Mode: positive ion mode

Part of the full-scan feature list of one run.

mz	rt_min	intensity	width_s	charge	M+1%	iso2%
158.962	0.25	7.2e1	32	1	8	-
141.959	0.63	1.3e2	12	1	11	-
182.960	0.70	4.6e2	4	-	-	-
641.879	0.70	2.7e2	3	-	-	-
225.987	0.70	2.0e2	3	-	-	-
128.020	0.70	1.5e2	5	-	-	-
670.842	0.70	1.4e2	4	-	-	-
202.970	0.70	1.3e2	3	-	-	-
643.872	0.70	1.1e2	3	-	-	-
524.902	0.70	1.1e2	3	-	-	-
415.881	0.70	1.0e2	2	-	-	-
414.876	0.70	1.0e2	3	-	-	-
526.903	0.70	1.0e2	3	-	-	-
299.905	0.70	7.7e1	3	-	-	-
610.887	0.70	6.7e1	3	-	-	-
109.999	0.71	8.0e2	4	-	-	-
223.987	0.71	4.9e2	4	-	-	-
640.882	0.71	3.8e2	3	-	-	-
638.882	0.71	3.2e2	3	-	-	-
111.010	0.71	2.8e2	5	-	-	-
112.007	0.71	2.8e2	5	-	-	-
639.884	0.71	2.7e2	3	-	-	-
382.929	0.71	2.5e2	4	-	-	-
268.948	0.71	1.9e2	4	-	-	-
114.988	0.71	1.8e2	4	-	-	-
413.883	0.71	1.8e2	4	-	-	-
184.961	0.71	1.8e2	4	-	-	-
254.942	0.71	1.7e2	3	-	-	-
671.839	0.71	1.6e2	3	-	-	-
384.927	0.71	1.6e2	4	-	-	-
183.963	0.71	1.5e2	4	-	-	-
151.037	0.71	1.1e2	5	-	-	-
412.923	0.71	1.1e2	3	-	-	-
411.927	0.71	1.0e2	3	-	-	-
385.924	0.71	1.0e2	4	-	-	-
243.017	0.71	8.1e1	3	-	-	-
673.836	0.71	7.0e1	3	-	-	-
200.973	0.72	3.3e2	4	-	-	-
213.916	0.72	1.8e2	4	-	-	-
140.963	0.72	1.7e2	5	-	-	-
669.835	0.72	1.3e2	3	-	-	-
129.040	0.72	1.1e2	3	-	-	-
201.975	0.72	1.1e2	4	-	-	-
672.833	0.72	9.5e1	3	-	-	-
269.952	0.72	8.8e1	4	-	-	-
231.925	0.72	7.5e1	4	-	-	-
224.993	0.73	1.7e2	4	-	-	-
258.900	0.77	4.8e2	3	-	-	-
494.809	0.77	3.7e2	3	-	-	-
478.834	0.77	3.3e2	3	-	-	-
410.848	0.77	3.0e2	2	-	-	-
546.823	0.77	1.6e2	2	-	-	-
782.737	0.77	1.5e2	3	-	-	-
462.860	0.77	1.5e2	3	-	-	-
698.772	0.77	1.4e2	3	-	-	-
850.715	0.77	1.3e2	3	-	-	-
496.806	0.77	1.3e2	3	-	-	-
578.770	0.77	1.2e2	3	-	-	-
342.864	0.77	1.1e2	3	-	-	-
614.809	0.77	1.1e2	3	-	-	-
682.804	0.77	1.0e2	2	-	-	-
190.912	0.78	4.7e2	3	-	-	-
276.873	0.78	3.3e2	2	-	-	-
274.871	0.79	1.2e3	2	-	-	-
122.923	0.79	1.2e3	4	-	-	-
124.925	0.79	2.3e2	3	-	-	-
500.763	0.79	1.7e2	3	-	-	-
652.712	0.79	1.7e2	2	-	-	-
720.700	0.79	1.4e2	2	-	-	-
562.794	0.79	1.3e2	4	-	-	-
888.617	0.79	1.0e2	2	-	-	-
856.666	0.79	8.9e1	3	-	-	-
890.621	0.79	7.1e1	2	-	-	-
290.846	0.79	1.3e3	2	-	-	-
206.884	0.79	8.9e2	3	-	-	-
292.848	0.79	4.0e2	3	-	-	-
208.885	0.79	2.5e2	3	-	-	-
348.819	0.79	1.8e2	3	-	-	-
185.032	0.82	9.4e2	2	-	-	-
175.118	0.82	3.8e2	3	-	-	-
105.112	0.82	9.1e1	2	-	-	-
184.074	0.83	7.2e1	3	-	-	-
147.074	0.84	6.5e2	4	-	-	-
130.045	0.85	5.1e2	4	-	-	-
170.044	0.85	6.8e1	3	-	-	-
148.057	0.85	6.4e2	3	-	-	-
104.070	0.85	1.6e2	3	-	-	-
186.019	0.85	6.7e1	3	-	-	-
102.054	0.86	1.3e2	3	-	-	-
169.058	0.86	1.0e2	4	-	-	-
203.050	0.88	3.5e2	4	-	-	-
219.027	0.88	1.7e2	3	-	-	-
455.115	0.89	2.8e2	3	-	-	-
138.053	0.90	3.1e2	3	-	-	-
247.041	0.91	5.6e2	2	-	-	-
293.061	0.91	3.8e2	2	-	-	-
116.068	0.91	3.6e2	3	-	-	-
263.015	0.92	4.0e2	4	-	-	-
276.118	0.92	3.8e2	5	-	-	-
193.071	0.92	1.2e2	2	-	-	-
